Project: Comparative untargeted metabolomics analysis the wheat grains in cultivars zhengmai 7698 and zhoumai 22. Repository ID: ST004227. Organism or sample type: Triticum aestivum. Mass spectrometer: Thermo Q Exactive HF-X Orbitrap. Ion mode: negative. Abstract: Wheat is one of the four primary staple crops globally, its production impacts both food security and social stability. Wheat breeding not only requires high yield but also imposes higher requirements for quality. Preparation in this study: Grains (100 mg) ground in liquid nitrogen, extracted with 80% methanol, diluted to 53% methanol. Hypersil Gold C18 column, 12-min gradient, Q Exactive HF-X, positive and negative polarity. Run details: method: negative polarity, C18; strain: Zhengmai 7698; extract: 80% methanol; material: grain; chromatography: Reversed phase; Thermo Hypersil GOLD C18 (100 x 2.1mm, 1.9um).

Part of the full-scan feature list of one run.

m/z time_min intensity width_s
368.8897 0.51 1.1e6 2
440.8155 0.51 1.1e6 1
123.9454 0.51 1.1e6 1
207.0506 0.52 8.3e6 5
221.9465 0.52 7.6e6 4
440.8889 0.52 6.2e6 3
128.8770 0.52 2.5e6 1
570.8470 0.52 2.4e6 2
192.9282 0.52 2.4e6 2
161.9474 0.52 2.2e6 1
291.8837 0.52 1.7e6 4
296.8822 0.52 1.6e6 2
150.9471 0.52 1.6e6 3
138.8591 0.52 1.5e6 3
307.8561 0.52 1.5e6 1
390.8744 0.52 1.5e6 1
260.9159 0.52 1.1e6 2
434.8719 0.52 5.0e6 3
288.9366 0.52 4.3e6 3
322.8871 0.52 3.2e6 2
146.9966 0.52 2.8e6 3
508.8763 0.52 2.7e6 3
576.8641 0.52 1.2e6 3
154.9733 0.52 1.1e6 3
152.9776 0.52 3.5e6 3
150.9819 0.52 2.3e6 3
308.9069 0.52 1.9e6 3
192.9928 0.52 1.6e6 3
178.9483 0.53 4.5e6 3
226.9657 0.53 1.4e6 3
109.0283 0.53 1.3e6 6
191.0191 0.53 1.2e6 35
228.9596 0.53 1.6e6 3
163.0603 0.53 1.0e6 7
206.9723 0.54 3.9e6 9
110.9746 0.54 3.2e6 4
256.9550 0.54 2.0e6 5
130.9431 0.54 1.9e6 2
218.9820 0.54 1.7e6 3
246.8863 0.54 1.7e6 2
118.9651 0.54 1.6e6 4
230.9556 0.54 1.3e6 7
149.0235 0.54 1.2e6 19
115.9196 0.54 5.7e6 4
117.9275 0.54 3.5e6 5
173.9256 0.54 2.5e6 4
738.5089 0.54 1.5e6 1
802.5616 0.54 1.4e6 2
239.9029 0.56 2.3e6 5
215.8681 0.56 2.0e6 4
285.9087 0.56 1.5e6 6
114.9330 0.56 1.3e6 5
122.0237 0.57 1.4e6 26
219.8451 0.57 1.2e6 4
217.8653 0.57 1.2e6 4
137.0234 0.58 7.1e6 37
123.0076 0.66 1.9e6 45
161.0447 0.69 3.7e6 5
198.9359 0.73 6.0e6 35
160.8412 0.86 3.2e6 7
116.9274 0.89 7.1e6 5
134.8643 0.90 8.3e6 2
132.8668 0.90 8.1e6 2
132.8668 0.96 7.6e6 3
146.9377 0.97 2.2e6 11
114.9505 0.98 1.2e6 35
134.8643 1.01 8.2e6 5
132.8668 1.01 7.8e6 4
134.8643 1.06 7.4e6 2
132.8668 1.06 6.9e6 2
164.8353 1.09 3.1e6 2
255.8222 1.09 2.9e6 2
257.8192 1.09 2.8e6 2
219.8451 1.09 2.6e6 2
215.8681 1.09 2.4e6 3
170.8700 1.09 2.4e6 3
265.8510 1.09 2.2e6 2
126.8799 1.09 2.2e6 3
207.8363 1.09 1.8e6 3
205.8393 1.09 1.7e6 3
221.8422 1.09 1.6e6 2
225.8970 1.09 1.6e6 3
172.8671 1.09 1.5e6 3
217.8652 1.09 1.5e6 3
267.8481 1.09 1.4e6 2
128.8770 1.09 1.4e6 3
157.8622 1.09 1.3e6 3
114.9874 1.10 3.2e6 1
163.8394 1.10 2.2e6 2
165.8364 1.10 2.1e6 2
294.9535 1.10 1.9e6 4
170.8324 1.10 1.4e6 3
168.8354 1.10 1.1e6 3
132.9801 1.11 4.4e6 2
164.9340 1.11 1.2e6 6
156.9985 1.11 1.1e6 7
228.9634 1.12 1.7e6 7
408.9336 1.12 1.6e6 6
158.9393 1.12 1.5e6 6
203.0042 1.12 1.2e6 7
458.9037 1.12 1.1e6 5
142.9825 1.12 1.0e6 6
540.9139 1.13 1.6e6 4
278.9149 1.13 1.3e6 5
289.9490 1.13 1.3e6 5
248.9570 1.13 1.1e6 6
322.9412 1.14 7.1e6 5
454.9268 1.14 4.0e6 5
474.9220 1.14 3.3e6 4
376.9102 1.14 2.5e6 4
473.9257 1.14 2.4e6 4
455.9280 1.14 2.0e6 5
456.9244 1.14 1.9e6 5
294.9458 1.14 1.9e6 5
360.9409 1.14 1.7e6 5
426.9318 1.14 1.7e6 5
358.9444 1.14 1.6e6 5
299.8752 1.14 1.6e6 5
120.9537 1.14 1.5e6 7
266.9246 1.14 1.4e6 5
542.9117 1.14 1.2e6 5
541.9153 1.14 1.1e6 4
421.8878 1.15 7.7e6 4
114.9874 1.15 7.4e6 6
502.9179 1.15 7.2e6 3
340.9462 1.15 7.0e6 5
501.9210 1.15 6.4e6 3
308.9056 1.15 5.9e6 5
422.8869 1.15 5.0e6 4
131.9834 1.15 4.8e6 6
276.9537 1.15 4.0e6 5
472.9244 1.15 3.9e6 3
227.9663 1.15 1.7e6 7
534.8697 1.15 1.5e6 5
270.9797 1.15 1.4e6 5
586.9057 1.15 1.4e6 3
263.9178 1.15 1.4e6 5
424.8835 1.15 1.2e6 3
588.9039 1.15 1.2e6 4
614.8998 1.15 1.2e6 3
616.8989 1.15 1.1e6 3
426.9183 1.15 1.1e6 3
357.8895 1.15 1.1e6 5
587.9067 1.15 1.1e6 3
310.9014 1.15 1.0e6 5
244.9638 1.16 8.3e6 5
516.8971 1.16 5.8e6 4
420.8895 1.16 5.1e6 5
309.9042 1.16 3.2e6 5
423.8853 1.16 3.0e6 4
192.9282 1.16 2.9e6 7
470.9038 1.16 2.5e6 5
437.8650 1.16 2.2e6 4
418.8918 1.16 2.1e6 5
535.8687 1.16 1.9e6 4
536.8675 1.16 1.8e6 3
507.8728 1.16 1.4e6 4
461.8663 1.16 1.4e6 4
390.9160 1.16 1.1e6 5
532.8738 1.16 1.1e6 3
193.9261 1.17 7.3e6 6
297.8781 1.17 3.6e6 5
304.9082 1.17 3.6e6 6
149.9359 1.17 2.4e6 6
389.8865 1.17 2.1e6 5
279.9120 1.17 2.0e6 5
323.8845 1.17 1.5e6 5
278.9074 1.17 1.5e6 5
303.9120 1.17 1.2e6 5
436.8670 1.17 1.1e6 4
275.9059 1.18 4.2e6 7
194.9237 1.18 1.2e6 7
206.9722 1.19 6.5e6 3
180.9726 1.19 4.7e6 4
259.0786 1.19 4.5e6 2
424.9079 1.19 4.3e6 2
356.9225 1.19 4.1e6 5
373.0591 1.19 1.9e6 2
508.8713 1.19 1.6e6 5
372.8976 1.19 1.5e6 3
538.8894 1.19 1.2e6 2
152.9777 1.19 1.2e6 2
310.9274 1.20 5.9e6 2
258.9174 1.20 2.7e6 3
526.8414 1.20 1.8e6 2
399.0463 1.20 1.2e6 2
525.8447 1.20 1.1e6 2
494.8246 1.21 6.1e6 2
578.7861 1.21 5.8e6 2
662.7479 1.21 5.6e6 2
664.7458 1.21 3.2e6 2
426.8401 1.21 3.0e6 3
496.8222 1.21 2.8e6 2
580.7841 1.21 2.7e6 2
445.8108 1.21 2.7e6 2
361.8494 1.21 2.3e6 2
342.8787 1.21 2.1e6 2
145.0972 1.21 1.3e6 3
594.7635 1.21 1.3e6 2
510.8017 1.21 1.1e6 2
264.9345 1.21 1.1e6 3
414.8586 1.21 1.0e6 4
746.7094 1.22 4.1e6 2
830.6707 1.22 3.2e6 2
196.9463 1.22 2.8e6 4
748.7074 1.22 2.7e6 2
832.6694 1.22 2.3e6 2
600.7805 1.22 2.0e6 3
684.7422 1.22 2.0e6 3
516.8186 1.22 1.9e6 3
348.8959 1.22 1.7e6 3
916.6317 1.22 1.7e6 2
432.8572 1.22 1.6e6 3
678.7251 1.22 1.2e6 2
854.6636 1.22 1.2e6 2
770.7028 1.22 1.2e6 3
1054.5328 1.23 8.3e6 2
1052.5342 1.23 7.1e6 2
804.6482 1.23 6.7e6 3
952.5999 1.23 6.1e6 2
888.6098 1.23 6.0e6 2
843.6309 1.23 5.8e6 2
1138.4938 1.23 5.3e6 2
720.6866 1.23 5.2e6 3
636.7247 1.23 4.7e6 3
877.6251 1.23 4.3e6 2
1136.4948 1.23 4.2e6 2
759.6698 1.23 4.1e6 2
972.5712 1.23 4.0e6 2
835.6436 1.23 4.0e6 2
842.6316 1.23 3.9e6 2
919.6047 1.23 3.9e6 2
1036.5608 1.23 3.8e6 2
1038.5594 1.23 3.4e6 2
793.6635 1.23 3.3e6 2
928.5922 1.23 3.2e6 2
1222.4543 1.23 3.2e6 2
1122.5204 1.23 3.1e6 2
758.6707 1.23 3.1e6 2
876.6257 1.23 3.1e6 2
961.5854 1.23 3.0e6 2
792.6641 1.23 2.9e6 2
384.8394 1.23 2.5e6 3
1220.4553 1.23 2.5e6 2
751.6826 1.23 2.4e6 2
1140.4933 1.23 2.4e6 2
788.6753 1.23 2.4e6 2
750.6816 1.23 2.3e6 2
1120.5212 1.23 2.3e6 2
1206.4805 1.23 2.0e6 2
768.7040 1.23 2.0e6 3
852.6645 1.23 1.9e6 2
1204.4819 1.23 1.8e6 2
1040.5592 1.23 1.7e6 2
282.9062 1.23 1.6e6 3
872.6380 1.23 1.6e6 2
704.7133 1.23 1.4e6 2
827.6571 1.23 1.4e6 2
936.6245 1.23 1.3e6 2
192.0174 1.23 1.3e6 3
620.7509 1.23 1.2e6 2
300.8778 1.23 1.2e6 3
584.9437 1.23 1.1e6 3
552.7630 1.24 4.9e6 3
508.9499 1.24 3.1e6 2
468.8012 1.24 2.9e6 3
592.9118 1.24 2.3e6 2
676.8730 1.24 1.9e6 2
238.0233 1.24 1.3e6 3
538.7380 1.25 7.6e6 2
454.7767 1.25 7.3e6 2
382.9304 1.25 6.6e6 2
466.8916 1.25 6.5e6 2
540.7358 1.25 6.1e6 2
257.0657 1.25 6.0e6 3
555.0375 1.25 5.9e6 2
708.6591 1.25 5.9e6 2
792.6207 1.25 5.5e6 2
118.9294 1.25 5.5e6 2
790.6223 1.25 4.9e6 2
638.9993 1.25 4.6e6 2
874.5830 1.25 3.5e6 2
876.5823 1.25 3.4e6 2
424.9888 1.25 3.1e6 2
690.6876 1.25 2.1e6 2
341.0274 1.25 1.9e6 2
692.6852 1.25 1.7e6 3
774.6480 1.25 1.6e6 3
372.8125 1.26 7.5e6 2
343.1137 1.26 6.2e6 3
288.8511 1.26 6.1e6 2
456.7742 1.26 5.4e6 2
108.9002 1.26 4.0e6 2
438.8027 1.26 2.3e6 2
425.0707 1.26 2.2e6 2
606.7260 1.26 2.1e6 3
522.7641 1.26 2.1e6 2
503.1620 1.26 1.5e6 2
180.9303 1.26 1.4e6 2
341.0849 1.26 1.4e6 2
455.1023 1.26 1.3e6 2
450.9183 1.26 1.2e6 3
608.7235 1.26 1.2e6 3
156.0769 1.26 1.0e6 4
301.0557 1.26 7.1e6 2
120.9266 1.26 5.1e6 3
247.0368 1.26 3.8e6 3
330.6996 1.27 6.9e6 2
278.9113 1.27 6.1e6 3
352.8439 1.27 5.8e6 3
354.8412 1.27 5.7e6 3
428.7737 1.27 5.5e6 3
336.6914 1.27 5.4e6 2
189.0042 1.27 4.9e6 3
256.7669 1.27 4.1e6 2
502.7065 1.27 3.7e6 2
184.8308 1.27 3.3e6 2
430.7708 1.27 3.3e6 2
356.8386 1.27 3.2e6 3
426.7764 1.27 3.2e6 1
504.7037 1.27 2.9e6 2
182.8337 1.27 2.9e6 2
534.9801 1.27 2.4e6 2
536.9770 1.27 1.9e6 2
191.0012 1.27 1.5e6 3
547.0951 1.27 1.4e6 3
598.7835 1.27 1.1e6 2
600.8809 1.28 7.3e6 2
258.7642 1.28 6.9e6 2
167.0220 1.28 6.4e6 3
243.9184 1.28 5.8e6 3
112.8947 1.28 5.7e6 3
598.8836 1.28 5.4e6 2
602.8779 1.28 4.5e6 2
260.7614 1.28 4.4e6 2
674.8134 1.28 3.7e6 2
621.0279 1.28 3.3e6 2
676.8108 1.28 3.3e6 2
317.8512 1.28 3.2e6 2
316.7226 1.28 2.9e6 2
245.9158 1.28 2.7e6 3
394.6970 1.28 2.5e6 2
319.8485 1.28 2.5e6 2
672.8166 1.28 2.5e6 2
320.7642 1.28 2.4e6 3
623.0252 1.28 2.3e6 3
393.7810 1.28 2.2e6 2
169.0191 1.28 2.1e6 3
391.7838 1.28 2.0e6 2
318.7671 1.28 1.9e6 3
302.0397 1.28 1.8e6 2
392.7000 1.28 1.6e6 2
209.0805 1.28 1.5e6 3
678.8085 1.28 1.5e6 2
429.0207 1.28 1.3e6 4
244.8346 1.28 1.2e6 2
338.6885 1.28 1.2e6 2
289.9783 1.28 1.1e6 2
416.8414 1.28 1.1e6 2
205.9622 1.29 7.1e6 3
455.0121 1.29 6.9e6 3
172.8985 1.29 4.6e6 4
586.9511 1.29 3.5e6 3
588.9481 1.29 3.3e6 3
266.9789 1.29 3.0e6 3
207.9595 1.29 2.6e6 3
303.0235 1.29 2.6e6 2
245.0332 1.29 2.6e6 5
169.9852 1.29 2.5e6 4
406.9916 1.29 2.0e6 4
586.0354 1.29 1.8e6 3
793.1351 1.29 1.8e6 2
710.0148 1.29 1.4e6 2
229.0228 1.29 1.3e6 3
435.0439 1.29 1.3e6 3
227.9444 1.29 1.2e6 3
218.9940 1.29 1.0e6 2
124.0062 1.30 5.8e6 4
560.1496 1.30 5.7e6 4
220.0320 1.30 4.2e6 3
158.8457 1.30 3.8e6 3
153.8676 1.30 3.4e6 2
132.9451 1.30 3.3e6 4
287.9811 1.30 3.1e6 3
318.9755 1.30 3.0e6 3
136.8905 1.30 2.8e6 2
205.8391 1.30 2.4e6 3
267.9629 1.30 2.3e6 3
207.8361 1.30 2.3e6 3
155.8646 1.30 2.2e6 2
162.0398 1.30 2.2e6 4
259.0224 1.30 2.1e6 5
439.9372 1.30 2.1e6 3
634.0837 1.30 2.0e6 3
441.9344 1.30 2.0e6 2
657.0608 1.30 1.9e6 3
495.0076 1.30 1.9e6 4
132.8667 1.30 1.7e6 3
261.0287 1.30 1.7e6 4
154.9272 1.30 1.7e6 3
